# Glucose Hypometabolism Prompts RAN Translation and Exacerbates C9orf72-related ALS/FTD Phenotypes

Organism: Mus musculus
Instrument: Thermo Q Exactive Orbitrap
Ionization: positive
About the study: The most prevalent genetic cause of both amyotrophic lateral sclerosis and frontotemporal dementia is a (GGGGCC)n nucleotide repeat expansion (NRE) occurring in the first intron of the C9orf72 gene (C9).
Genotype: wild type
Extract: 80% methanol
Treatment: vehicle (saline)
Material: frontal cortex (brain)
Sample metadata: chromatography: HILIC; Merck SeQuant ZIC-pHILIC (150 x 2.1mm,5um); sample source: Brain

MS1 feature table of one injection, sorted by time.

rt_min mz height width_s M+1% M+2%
8.70 74.096 3.6e5 63 - -
8.70 123.044 3.0e5 14 - -
8.70 107.966 9.9e4 17 - -
8.70 261.143 7.0e4 12 - -
8.70 536.163 5.2e4 43 - -
8.70 244.078 5.0e4 10 - -
8.70 280.048 4.6e4 10 - -
8.70 208.074 4.4e4 41 - -
8.70 242.018 4.3e4 12 - -
8.70 212.071 3.7e4 9 - -
8.70 192.023 3.6e4 7 - -
8.72 183.073 2.2e5 10 - -
8.72 147.117 2.2e5 14 14 -
8.72 146.165 1.8e5 34 - -
8.72 223.107 1.7e5 11 - -
8.72 140.001 1.1e5 124 - -
8.72 129.065 8.7e4 45 - -
8.72 299.117 8.3e4 14 - -
8.72 250.050 6.9e4 29 - -
8.72 144.047 6.0e4 27 - -
8.72 164.070 5.6e4 15 - -
8.72 148.993 4.9e4 7 - -
8.72 266.075 3.4e4 9 - -
8.72 121.064 3.4e4 5 - -
8.72 143.117 3.4e4 39 - -
8.72 205.081 3.3e4 4 - -
8.74 244.093 2.1e5 12 - -
8.74 147.043 1.8e5 15 9 -
8.74 246.144 7.9e4 11 - -
8.74 141.102 6.7e4 20 - -
8.74 166.051 5.7e4 24 - -
8.74 194.113 5.1e4 12 - -
8.74 161.098 4.3e4 9 - -
8.74 226.090 4.1e4 25 - -
8.74 130.122 3.6e4 37 - -
8.74 183.077 3.6e4 14 - -
8.74 308.047 3.5e4 11 - -
8.74 235.079 3.2e4 6 - -
8.74 199.047 3.1e4 5 - -
8.74 242.052 3.0e4 39 - -
8.74 321.074 2.9e4 11 - -
8.74 234.982 2.8e4 37 - -
8.74 214.144 2.8e4 38 - -
8.77 100.112 3.0e5 18 9 -
8.77 143.081 1.6e5 15 - -
8.77 115.086 1.4e5 21 - -
8.77 357.212 1.0e5 15 - -
8.77 227.085 7.1e4 15 - -
8.77 257.123 6.3e4 14 - -
8.77 162.089 6.1e4 9 - -
8.77 172.169 5.7e4 46 - -
8.77 205.055 4.7e4 9 - -
8.77 126.066 4.2e4 37 - -
8.77 134.059 2.9e4 4 - -
8.77 207.077 2.8e4 16 - -
8.77 167.012 2.6e4 11 - -
8.79 244.057 7.9e4 12 - -
8.79 84.044 4.7e4 48 - -
8.79 145.133 4.0e4 28 - -
8.79 183.061 3.8e4 23 - -
8.79 156.101 3.7e4 31 - -
8.79 153.102 3.1e4 45 - -
8.79 206.027 3.0e4 21 - -
8.79 140.081 2.8e4 38 - -
8.79 185.021 2.5e4 35 - -
8.79 137.059 2.5e4 15 - -
8.81 134.117 4.1e5 35 8 -
8.81 134.081 2.6e5 14 12 -
8.81 160.096 6.3e4 40 - -
8.81 180.101 6.1e4 38 - -
8.81 185.114 5.6e4 37 - -
8.81 120.102 5.0e4 16 - -
8.81 124.112 4.4e4 38 - -
8.81 140.037 3.9e4 11 - -
8.81 431.248 3.5e4 10 - -
8.81 208.990 3.0e4 46 - -
8.81 118.122 2.9e4 34 - -
8.81 125.090 2.9e4 38 - -
8.81 537.164 2.5e4 38 - -
8.83 112.999 2.7e5 5 - -
8.83 352.122 9.4e4 13 - -
8.83 107.049 5.8e4 20 - -
8.83 169.079 5.5e4 43 - -
8.83 374.104 4.0e4 11 - -
8.83 112.039 3.7e4 34 - -
8.83 229.154 2.6e4 18 - -
8.85 213.122 1.1e5 23 - -
8.85 87.044 5.4e4 20 - -
8.85 334.973 5.2e4 10 - -
8.85 139.086 4.4e4 54 - -
8.85 125.107 4.4e4 35 - -
8.85 224.112 4.2e4 16 - -
8.85 180.068 3.9e4 11 - -
8.85 272.025 3.5e4 6 - -
8.85 85.084 2.5e4 15 - -
8.87 231.000 2.6e5 10 - -
8.87 209.018 2.3e5 10 - -
8.87 154.026 1.2e5 10 - -
8.87 184.071 9.4e4 9 - -
8.87 227.113 5.7e4 15 - -
8.87 123.091 5.2e4 39 - -
8.87 312.991 4.6e4 9 - -
8.87 417.028 3.6e4 6 - -
8.87 127.122 3.3e4 16 - -
8.87 180.076 3.2e4 9 - -
8.87 185.091 3.2e4 35 - -
8.89 171.089 9.8e4 13 - -
8.89 153.065 3.9e4 35 - -
8.89 152.081 3.2e4 44 - -
8.89 188.127 3.0e4 32 - -
8.89 241.154 3.0e4 35 - -
8.89 288.143 2.9e4 6 - -
8.89 204.062 2.9e4 9 - -
8.89 291.117 2.6e4 30 - -
8.89 182.092 2.6e4 27 - -
8.89 286.994 2.6e4 9 - -
8.91 185.064 1.7e5 14 - -
8.91 100.075 1.7e5 46 - -
8.91 230.112 6.4e4 10 - -
8.91 121.039 5.7e4 11 - -
8.91 199.038 5.3e4 45 - -
8.91 246.973 5.2e4 9 - -
8.91 393.296 4.1e4 28 - -
8.91 178.107 3.1e4 18 - -
8.91 218.102 2.6e4 32 - -
8.93 197.089 5.6e5 13 8 -
8.93 84.081 4.6e5 19 - -
8.93 294.143 1.5e5 13 12 -
8.93 213.063 7.9e4 13 - -
8.93 129.102 6.3e4 44 - -
8.93 179.048 6.2e4 38 - -
8.93 112.112 4.9e4 51 - -
8.93 176.104 4.3e4 13 - -
8.93 219.071 4.3e4 11 - -
8.93 272.133 3.3e4 10 - -
8.93 190.118 3.1e4 27 - -
8.93 230.139 3.0e4 34 - -
8.93 161.117 2.7e4 35 - -
8.93 508.740 2.5e4 11 - -
8.95 177.086 1.5e5 11 - -
8.95 204.122 9.4e4 39 - -
8.95 122.060 8.3e4 30 - -
8.95 144.927 5.4e4 38 - -
8.95 145.097 5.1e4 34 - -
8.95 164.091 2.6e4 20 - -
8.98 146.980 4.3e5 40 - -
8.98 218.113 2.4e5 27 9 -
8.98 277.088 1.5e5 11 - -
8.98 111.055 1.5e5 42 - -
8.98 340.197 1.4e5 13 17 -
8.98 166.097 8.6e4 46 - -
8.98 128.081 4.9e4 35 - -
8.98 200.102 3.7e4 14 - -
8.98 137.065 3.5e4 42 - -
8.98 274.186 3.0e4 19 - -
9.00 247.165 5.6e5 51 13 -
9.00 112.075 1.0e5 23 - -
9.00 406.130 9.2e4 14 - -
9.00 277.121 5.4e4 11 - -
9.00 231.133 5.3e4 27 - -
9.00 271.074 4.6e4 34 - -
9.00 145.985 4.5e4 33 - -
9.00 338.181 4.4e4 15 - -
9.00 193.143 4.2e4 30 - -
9.00 117.065 4.0e4 29 - -
9.00 400.242 3.3e4 40 - -
9.00 79.989 2.9e4 33 - -
9.00 295.128 2.7e4 8 - -
9.00 186.995 2.7e4 28 - -
9.02 124.086 4.3e5 50 - -
9.02 233.914 8.0e4 32 - -
9.02 235.912 7.3e4 32 - -
9.02 172.115 7.2e4 39 - -
9.02 441.154 5.8e4 11 - -
9.02 99.055 5.0e4 44 - -
9.02 241.128 4.5e4 10 - -
9.02 120.055 4.2e4 40 - -
9.02 210.088 4.1e4 10 - -
9.02 174.112 3.9e4 28 - -
9.02 189.123 3.4e4 30 - -
9.02 309.041 2.8e4 13 - -
9.04 213.097 5.2e5 18 9 -
9.04 268.103 2.9e5 38 13 -
9.04 205.068 2.7e5 10 - -
9.04 103.086 1.4e5 39 - -
9.04 190.107 8.7e4 32 - -
9.04 235.128 5.3e4 10 - -
9.04 144.076 3.3e4 14 - -
9.04 216.079 3.2e4 37 - -
9.04 215.063 3.0e4 13 - -
9.06 160.071 1.3e5 10 - -
9.06 596.215 1.2e5 13 26 -
9.06 211.996 6.4e4 13 - -
9.06 169.097 5.8e4 37 - -
9.06 216.133 4.5e4 11 - -
9.06 108.068 4.4e4 40 - -
9.06 298.096 3.1e4 28 - -
9.08 170.969 2.0e5 13 - -
9.08 188.139 7.5e4 19 - -
9.08 186.943 4.2e4 10 - -
9.08 281.112 3.9e4 22 - -
9.08 174.076 2.6e4 25 - -
9.10 194.102 1.8e5 13 - -
9.10 204.097 6.9e4 14 - -
9.10 82.048 4.7e4 37 - -
9.12 147.076 3.9e5 19 5 -
9.12 174.033 2.5e5 23 - -
9.12 140.070 1.7e5 13 - -
9.12 204.109 1.5e5 11 - -
9.12 90.091 1.4e5 35 - -
9.12 120.065 1.3e5 22 - -
9.12 248.123 1.1e5 13 - -
9.12 203.014 8.1e4 15 - -
9.12 158.081 7.3e4 19 - -
9.12 127.086 7.3e4 40 - -
9.12 191.102 6.3e4 13 - -
9.12 194.048 5.4e4 22 - -
9.12 282.082 4.5e4 11 - -
9.12 405.198 3.8e4 38 - -
9.12 466.918 3.4e4 9 - -
9.12 260.123 3.4e4 9 - -
9.12 226.079 3.2e4 11 - -
9.12 233.062 2.9e4 19 - -
9.12 291.162 2.6e4 17 - -
9.15 197.053 4.9e5 9 5 -
9.15 86.060 1.7e5 59 - -
9.15 175.071 1.6e5 13 - -
9.15 232.128 6.0e4 13 - -
9.15 158.044 5.1e4 10 - -
9.15 407.109 4.6e4 14 - -
9.15 213.026 3.9e4 9 - -
9.17 457.110 4.1e4 14 - -
9.19 263.159 1.5e5 13 12 -
9.19 260.171 1.2e5 18 - -
9.19 105.074 9.6e4 32 - -
9.19 365.173 7.1e4 14 - -
9.19 257.096 6.7e4 10 - -
9.19 106.090 3.5e4 8 - -
9.21 127.050 3.7e5 10 6 -
9.21 88.075 2.8e5 18 - -
9.21 109.076 8.9e4 40 - -
9.21 168.076 8.4e4 37 - -
9.21 173.078 5.5e4 30 - -
9.21 168.065 5.1e4 39 - -
9.21 150.054 4.3e4 37 - -
9.23 112.087 3.5e5 37 7 -
9.23 168.122 9.2e4 39 - -
9.23 207.097 6.0e4 13 - -
9.23 146.018 3.3e4 35 - -
9.23 209.034 3.1e4 11 - -
9.23 146.092 2.6e4 30 - -
9.25 276.143 2.5e5 10 11 -
9.25 130.086 2.4e5 56 - -
9.25 184.063 1.7e5 13 - -
9.25 207.123 1.3e5 40 - -
9.25 195.122 1.2e5 39 - -
9.25 206.102 1.1e5 10 - -
9.25 188.034 7.6e4 9 - -
9.25 186.123 7.2e4 37 - -
9.25 322.909 6.3e4 37 - -
9.25 247.128 4.5e4 11 - -
9.25 228.097 3.4e4 20 - -
9.25 212.148 3.2e4 33 - -
9.25 70.065 3.1e4 35 - -
9.25 304.149 2.9e4 13 - -
9.27 163.053 2.7e5 35 8 -
9.27 231.144 1.8e5 10 - -
9.27 154.086 1.8e5 24 11 -
9.27 290.159 1.6e5 19 - -
9.27 214.090 1.1e5 35 - -
9.27 321.164 8.9e4 15 - -
9.27 113.071 8.1e4 42 - -
9.27 155.081 7.5e4 35 - -
9.27 96.044 6.9e4 44 - -
9.27 307.094 6.3e4 8 - -
9.27 241.078 5.6e4 8 - -
9.27 165.113 5.2e4 37 - -
9.27 159.076 3.8e4 30 - -
9.27 247.096 3.3e4 34 - -
9.27 131.117 3.2e4 42 - -
9.27 89.071 3.1e4 35 - -
9.27 172.132 3.0e4 37 - -
9.27 228.195 3.0e4 32 - -
9.27 371.112 3.0e4 14 - -
9.27 290.268 2.9e4 32 - -
9.27 329.076 2.8e4 9 - -
9.29 263.073 5.8e5 11 8 -
9.29 233.149 4.8e5 7 - -
9.29 230.113 3.1e5 7 - -
9.29 243.108 2.3e5 7 - -
9.29 156.076 2.1e5 28 9 -
9.29 151.096 2.1e5 49 - -
9.29 177.086 1.1e5 9 - -
9.29 202.070 1.0e5 8 - -
9.29 198.974 9.4e4 7 - -
9.29 261.143 9.3e4 9 - -
9.29 184.060 7.2e4 5 - -
9.29 138.054 7.0e4 30 - -
9.29 310.113 5.6e4 6 - -
9.29 171.076 5.4e4 42 - -
9.29 220.024 4.9e4 5 - -
9.29 284.134 4.8e4 19 - -
9.29 239.138 4.5e4 29 - -
9.29 308.090 4.1e4 27 - -
9.29 156.065 4.0e4 9 - -
9.29 142.086 3.9e4 35 - -
9.29 187.107 3.7e4 32 - -
9.29 186.112 3.5e4 5 - -
9.29 135.055 3.2e4 42 - -
9.31 148.096 4.3e5 18 - -
9.31 203.138 4.1e5 25 12 -
9.31 276.191 1.9e5 6 - -
9.31 262.127 1.2e5 9 - -
9.31 162.076 1.2e5 8 - -
9.31 172.152 8.7e4 49 - -
9.31 205.118 5.9e4 6 - -
9.31 414.063 5.8e4 5 - -
9.31 201.086 5.1e4 9 - -
9.31 110.060 5.0e4 11 - -
9.31 276.066 4.9e4 5 - -
9.31 229.117 4.8e4 28 - -
9.31 194.084 4.2e4 30 - -
9.31 273.107 3.9e4 6 - -
9.31 196.036 3.5e4 5 - -
9.31 97.039 3.1e4 34 - -
9.34 90.055 5.2e5 6 - -
9.34 155.010 1.5e5 7 - -
9.34 391.283 1.1e5 49 - -
9.34 440.059 6.2e4 5 - -
9.34 270.147 5.1e4 10 - -
9.34 172.036 4.2e4 6 - -
9.34 228.231 4.1e4 53 - -
9.36 198.042 3.8e5 11 - -
9.36 329.157 3.5e5 6 - -
9.36 384.064 1.8e5 6 - -
9.36 361.086 1.4e5 6 - -
9.36 210.053 1.3e5 5 - -
9.36 362.093 1.1e5 7 - -
9.36 356.076 7.5e4 9 - -
9.36 186.184 7.1e4 33 - -
9.36 117.102 5.9e4 46 - -
9.38 786.161 2.2e5 10 33 -
9.38 258.087 1.7e5 5 - -
9.38 469.196 1.2e5 7 - -
9.38 235.024 1.1e5 7 - -
9.38 101.071 9.0e4 50 - -
9.38 344.167 7.7e4 6 - -
9.38 258.143 5.6e4 7 - -
9.40 362.082 4.2e5 10 - -
9.40 794.293 2.6e5 5 - -
9.40 87.078 1.9e5 6 - -
9.40 553.166 1.1e5 5 - -
9.40 198.112 1.0e5 50 - -
9.40 221.017 5.1e4 8 - -
9.40 408.641 3.7e4 5 - -
9.42 668.262 5.0e5 6 23 -
9.42 72.055 2.0e5 6 - -
9.42 316.162 1.7e5 7 - -
9.42 124.999 1.2e5 8 - -
9.44 411.160 4.7e5 10 - -
9.44 241.129 3.5e5 12 - -
9.44 184.073 3.4e5 10 - -
9.44 493.152 1.5e5 8 - -
9.46 259.106 4.5e5 12 - -
9.46 132.053 3.5e5 29 - -
9.46 284.105 3.3e5 8 - -
9.46 521.250 3.1e5 8 - -
9.46 777.348 2.2e5 5 - -
9.46 673.297 2.1e5 7 - -
9.46 124.999 1.2e5 5 - -
9.46 241.226 1.2e5 6 - -
9.48 542.229 4.9e5 10 - -
9.52 132.043 4.0e5 8 - -
9.52 128.143 2.8e5 207 - -
9.52 782.383 2.0e5 7 - -
9.52 102.091 7.1e4 9 - -
9.54 134.077 5.6e5 19 - -
9.56 115.050 5.0e5 17 - -
9.56 547.265 4.9e5 17 - -
9.56 809.402 3.4e5 15 30 -
9.56 107.070 2.0e5 448 - -
9.56 271.070 7.1e4 18 - -
9.57 787.922 2.1e5 7 - -
9.59 87.078 4.1e5 14 - -
9.59 678.334 4.0e5 14 - -
9.59 126.054 2.6e5 183 - -
9.59 984.525 1.8e5 6 - -
9.61 72.055 3.7e5 20 - -
9.61 255.144 2.7e5 13 - -
9.61 852.955 2.4e5 7 - -
9.61 918.488 2.1e5 10 - -
9.63 115.063 2.9e5 25 - -
9.63 245.135 2.0e5 19 - -
9.65 140.106 2.0e5 7 - -
9.65 127.061 2.0e5 14 - -
9.65 798.411 8.6e4 6 - -
9.65 82.048 4.7e4 14 - -
9.69 263.156 4.0e5 8 - -
9.71 132.050 2.0e5 13 - -
9.73 260.134 5.0e5 13 - -
